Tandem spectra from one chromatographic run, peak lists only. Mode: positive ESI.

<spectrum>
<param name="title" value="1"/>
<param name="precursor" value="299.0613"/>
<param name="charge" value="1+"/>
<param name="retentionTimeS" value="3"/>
<x>73.047 75.044 91.057 121.996 221.145 227.040 257.783 268.997 283.049 284.029 285.028 299.062</x>
<y>0.09 0.07 0.15 0.04 0.14 0.06 0.04 0.31 0.11 0.04 1.00 0.12</y>
</spectrum>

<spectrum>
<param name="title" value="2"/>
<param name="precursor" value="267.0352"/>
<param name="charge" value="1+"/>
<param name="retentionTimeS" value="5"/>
<x>73.047 91.058 126.849 227.021 229.002 247.013 252.983 265.021 267.033</x>
<y>0.50 1.00 0.08 0.13 0.16 0.10 0.16 0.11 0.10</y>
</spectrum>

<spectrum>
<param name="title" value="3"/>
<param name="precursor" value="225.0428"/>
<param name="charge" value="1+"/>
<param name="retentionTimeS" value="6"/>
<x>73.047 91.058 91.126 93.054 118.996 130.910 134.903 209.031 211.008 225.043</x>
<y>0.04 0.06 0.02 0.04 0.02 0.03 0.02 0.07 0.07 1.00</y>
</spectrum>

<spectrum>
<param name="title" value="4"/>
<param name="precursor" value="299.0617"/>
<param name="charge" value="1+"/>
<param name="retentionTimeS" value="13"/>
<x>91.057 134.979 212.989 221.139 229.841 268.997 281.053 283.029 285.029 299.062</x>
<y>0.20 0.11 0.12 0.37 0.11 0.44 0.15 0.34 0.82 1.00</y>
</spectrum>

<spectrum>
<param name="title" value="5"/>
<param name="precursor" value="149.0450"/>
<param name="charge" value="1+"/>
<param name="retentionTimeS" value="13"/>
<x>72.938 73.047 75.027 79.949 80.945 91.058 93.037 93.071 94.949 107.907 115.970 116.966 121.029 121.065 131.032 143.927 149.045</x>
<y>0.15 0.45 0.24 0.21 0.16 1.00 0.43 0.12 0.12 0.34 0.44 0.15 0.29 0.13 0.24 0.21 0.81</y>
</spectrum>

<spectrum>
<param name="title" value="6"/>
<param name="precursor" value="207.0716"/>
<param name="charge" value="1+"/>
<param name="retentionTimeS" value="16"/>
<x>103.024 115.024 121.035 133.035 151.045 159.050 171.050 177.061 189.061 207.071</x>
<y>0.16 0.06 0.08 1.00 0.39 0.42 0.09 0.25 0.09 0.75</y>
</spectrum>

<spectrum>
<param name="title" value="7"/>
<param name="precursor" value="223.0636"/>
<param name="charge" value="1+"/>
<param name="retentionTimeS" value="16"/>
<x>56.965 73.047 91.058 100.991 131.002 149.012 167.023 207.032 209.012 223.066</x>
<y>0.16 0.05 0.07 0.04 0.24 1.00 0.30 0.07 0.08 0.23</y>
</spectrum>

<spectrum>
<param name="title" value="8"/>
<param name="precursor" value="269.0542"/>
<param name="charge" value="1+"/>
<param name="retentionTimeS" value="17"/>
<x>56.965 131.002 136.062 137.066 149.012 167.023 177.007 195.018 223.049</x>
<y>0.06 0.32 0.37 0.36 1.00 0.34 0.91 0.35 0.07</y>
</spectrum>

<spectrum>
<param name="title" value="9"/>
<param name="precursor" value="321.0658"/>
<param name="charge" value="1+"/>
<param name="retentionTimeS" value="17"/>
<x>142.982 154.982 168.997 172.992 180.997 199.008 211.008 221.777 229.019 246.981</x>
<y>0.05 0.21 0.04 0.10 0.08 0.46 0.19 0.04 1.00 0.05</y>
</spectrum>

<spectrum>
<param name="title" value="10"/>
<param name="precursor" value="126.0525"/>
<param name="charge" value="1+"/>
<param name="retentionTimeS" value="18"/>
<x>74.029 80.029 83.034 89.035 93.037 98.040 102.042 104.040 107.045 113.045</x>
<y>0.04 0.07 0.07 0.10 0.05 1.00 0.06 0.12 0.45 0.04</y>
</spectrum>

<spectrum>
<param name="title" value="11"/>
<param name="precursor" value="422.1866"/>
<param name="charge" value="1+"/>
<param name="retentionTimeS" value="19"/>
<x>248.094 248.966 256.103 274.113 292.056 300.129 304.123 324.800 330.139 348.150 375.662 394.059</x>
<y>0.06 0.05 0.06 0.24 0.06 0.12 0.15 0.06 0.65 1.00 0.07 0.05</y>
</spectrum>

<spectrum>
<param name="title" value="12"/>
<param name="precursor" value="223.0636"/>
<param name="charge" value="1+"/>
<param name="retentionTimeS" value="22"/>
<x>56.965 73.047 91.058 131.002 149.012 167.023 207.033 209.012 223.067</x>
<y>0.18 0.06 0.11 0.26 1.00 0.33 0.04 0.06 0.21</y>
</spectrum>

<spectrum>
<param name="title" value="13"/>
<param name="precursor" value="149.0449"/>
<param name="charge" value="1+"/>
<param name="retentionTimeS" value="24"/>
<x>51.986 73.047 75.027 91.058 93.037 110.903 121.029 131.033 149.045</x>
<y>0.10 0.27 0.21 1.00 0.42 0.12 0.32 0.12 0.52</y>
</spectrum>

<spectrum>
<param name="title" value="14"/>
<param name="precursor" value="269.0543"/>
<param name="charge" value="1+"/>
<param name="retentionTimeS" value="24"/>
<x>56.022 131.001 136.062 137.066 146.986 149.012 167.023 177.007 195.017 223.049 251.292</x>
<y>0.05 0.26 0.14 0.07 0.05 1.00 0.30 0.94 0.39 0.06 0.06</y>
</spectrum>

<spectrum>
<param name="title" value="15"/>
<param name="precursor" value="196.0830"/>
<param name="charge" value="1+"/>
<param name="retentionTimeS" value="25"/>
<x>54.934 58.066 80.946 94.086 116.967 125.896 130.982 137.971 142.982 144.997 151.987 153.998 154.982 165.065 167.983 171.013 172.992 181.059 196.083</x>
<y>0.07 0.83 0.10 0.05 0.19 0.05 0.42 0.08 0.25 0.24 0.08 0.12 0.17 0.08 0.31 0.24 0.27 1.00 0.95</y>
</spectrum>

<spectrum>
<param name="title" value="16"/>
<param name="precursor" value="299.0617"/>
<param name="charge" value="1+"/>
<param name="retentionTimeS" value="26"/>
<x>73.047 170.191 182.890 220.788 268.997 270.990 283.031 285.030 299.062</x>
<y>0.06 0.06 0.06 0.07 0.08 0.05 0.22 0.25 1.00</y>
</spectrum>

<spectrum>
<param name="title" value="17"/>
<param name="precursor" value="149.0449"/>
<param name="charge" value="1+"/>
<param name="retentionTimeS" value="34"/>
<x>73.047 75.027 91.058 93.037 121.029 134.024 149.045</x>
<y>0.47 0.28 1.00 0.52 0.35 0.15 0.55</y>
</spectrum>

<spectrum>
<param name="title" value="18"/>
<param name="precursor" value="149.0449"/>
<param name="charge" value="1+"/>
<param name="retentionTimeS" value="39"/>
<x>59.947 65.039 73.047 75.027 91.058 93.037 115.970 119.012 121.028 133.014 149.045</x>
<y>0.10 0.17 0.42 0.28 1.00 0.51 0.13 0.12 0.40 0.14 0.60</y>
</spectrum>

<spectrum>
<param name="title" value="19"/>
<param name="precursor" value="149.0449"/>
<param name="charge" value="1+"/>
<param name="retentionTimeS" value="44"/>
<x>51.061 73.047 75.027 91.058 93.037 115.970 121.029 121.065 149.045</x>
<y>0.11 0.56 0.16 1.00 0.63 0.22 0.29 0.17 0.75</y>
</spectrum>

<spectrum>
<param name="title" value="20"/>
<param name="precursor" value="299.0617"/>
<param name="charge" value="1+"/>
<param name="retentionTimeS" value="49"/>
<x>73.047 91.058 143.022 219.754 219.781 253.918 266.999 268.996 283.026 285.029 299.062</x>
<y>0.07 0.06 0.04 0.12 0.09 0.04 0.06 0.07 0.21 0.21 1.00</y>
</spectrum>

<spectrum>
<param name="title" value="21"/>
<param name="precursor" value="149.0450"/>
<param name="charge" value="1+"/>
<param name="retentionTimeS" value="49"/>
<x>73.048 75.027 91.058 93.037 97.934 115.970 121.029 149.045</x>
<y>0.53 0.25 1.00 0.43 0.10 0.14 0.27 0.53</y>
</spectrum>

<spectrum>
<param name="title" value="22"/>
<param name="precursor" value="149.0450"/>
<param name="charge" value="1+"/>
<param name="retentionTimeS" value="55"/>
<x>65.039 72.003 73.047 75.027 91.058 93.037 115.970 116.966 121.029 149.045</x>
<y>0.10 0.11 0.43 0.42 1.00 0.50 0.32 0.16 0.35 0.70</y>
</spectrum>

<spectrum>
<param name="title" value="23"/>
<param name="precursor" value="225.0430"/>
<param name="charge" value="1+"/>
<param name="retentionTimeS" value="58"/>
<x>57.071 89.879 95.975 225.042</x>
<y>0.03 0.03 0.03 1.00</y>
</spectrum>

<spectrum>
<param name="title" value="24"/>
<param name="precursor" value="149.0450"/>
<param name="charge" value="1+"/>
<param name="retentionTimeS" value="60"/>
<x>72.044 73.047 75.026 91.058 93.037 115.970 121.028 149.045</x>
<y>0.12 0.46 0.33 1.00 0.35 0.28 0.20 0.48</y>
</spectrum>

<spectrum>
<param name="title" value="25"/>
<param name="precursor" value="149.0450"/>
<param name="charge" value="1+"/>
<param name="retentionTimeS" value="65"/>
<x>73.047 75.027 79.949 91.058 93.037 115.970 121.028 138.986 144.839 149.045</x>
<y>0.43 0.24 0.17 1.00 0.35 0.25 0.30 0.13 0.11 0.59</y>
</spectrum>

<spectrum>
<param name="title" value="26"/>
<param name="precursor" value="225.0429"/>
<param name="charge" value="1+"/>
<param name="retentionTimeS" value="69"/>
<x>172.875 225.043</x>
<y>0.03 1.00</y>
</spectrum>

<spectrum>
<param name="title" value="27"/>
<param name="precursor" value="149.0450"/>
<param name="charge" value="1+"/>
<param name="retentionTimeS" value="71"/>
<x>73.047 75.027 78.900 91.058 93.037 115.970 121.029 149.045</x>
<y>0.32 0.26 0.12 1.00 0.41 0.22 0.30 0.73</y>
</spectrum>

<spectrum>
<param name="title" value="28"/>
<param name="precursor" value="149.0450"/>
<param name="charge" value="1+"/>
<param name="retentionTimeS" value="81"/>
<x>73.047 75.027 91.058 93.037 115.970 121.029 121.065 149.045</x>
<y>0.44 0.26 1.00 0.43 0.22 0.15 0.11 0.55</y>
</spectrum>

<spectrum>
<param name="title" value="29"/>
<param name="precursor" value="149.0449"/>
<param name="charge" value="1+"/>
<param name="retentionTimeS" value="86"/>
<x>73.047 75.027 91.058 93.037 115.970 121.028 149.045</x>
<y>0.41 0.26 1.00 0.36 0.22 0.25 0.66</y>
</spectrum>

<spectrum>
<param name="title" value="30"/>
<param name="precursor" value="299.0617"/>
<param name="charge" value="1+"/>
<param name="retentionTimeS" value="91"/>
<x>91.058 220.787 278.286 283.031 285.030 299.061</x>
<y>0.10 0.15 0.04 0.16 0.22 1.00</y>
</spectrum>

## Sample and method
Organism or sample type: Synechococcus elongatus
Mass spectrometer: Q Exactive HF
Treatment: incubated with E. coli CutA
Material: cell extract
Extract: ethyl acetate, resuspended in 50% methanol
Genotype: cutA knockout
Title: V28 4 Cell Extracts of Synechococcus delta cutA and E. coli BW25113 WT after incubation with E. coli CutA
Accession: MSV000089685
